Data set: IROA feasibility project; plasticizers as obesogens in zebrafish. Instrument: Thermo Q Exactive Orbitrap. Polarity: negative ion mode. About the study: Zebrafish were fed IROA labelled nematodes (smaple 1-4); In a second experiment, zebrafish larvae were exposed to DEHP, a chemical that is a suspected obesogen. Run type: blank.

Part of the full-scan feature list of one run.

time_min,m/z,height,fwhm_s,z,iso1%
6.72,159.041,2.2e4,49,-,-
6.72,124.015,1.3e4,2,-,-
6.72,228.062,7.8e3,4,-,-
6.72,93.991,6.9e3,5,-,-
6.72,254.042,8.3e3,6,-,-
6.73,88.901,2.4e4,1,-,-
6.73,89.010,4.6e4,9,-,-
6.73,128.010,1.1e4,2,-,-
6.73,328.907,6.5e3,3,-,-
6.74,198.052,1.5e4,63,-,-
6.74,185.057,1.1e4,6,-,-
6.74,104.007,6.7e3,4,-,-
6.74,145.025,1.9e4,59,-,-
6.74,121.986,8.9e3,4,-,-
6.74,100.985,8.5e3,2,-,-
6.74,256.057,6.8e3,2,-,-
6.74,201.051,8.3e3,2,-,-
6.74,269.855,6.9e3,3,-,-
6.75,272.052,7.8e3,4,-,-
6.75,153.030,4.2e4,71,-,-
6.76,154.026,1.0e4,14,-,-
6.76,174.041,8.4e3,1,-,-
6.76,111.973,7.2e3,4,-,-
6.77,115.051,9.5e3,4,-,-
6.77,178.957,8.3e3,9,-,-
6.77,269.053,9.2e3,5,-,-
6.78,90.980,1.1e4,3,-,-
6.78,172.036,6.2e3,10,-,-
6.78,128.035,2.5e4,67,-,-
6.78,129.019,6.1e3,2,-,-
6.79,145.062,6.8e3,2,-,-
6.79,255.073,6.5e3,3,-,-
6.79,89.075,2.9e4,2,-,-
6.79,150.983,6.8e3,3,-,-
6.80,105.019,1.6e4,30,-,-
6.80,219.893,1.5e4,2,-,-
6.80,156.963,8.3e3,5,-,-
6.81,256.901,7.0e3,13,-,-
6.81,230.042,6.7e3,2,-,-
6.81,115.040,7.4e3,1,-,-
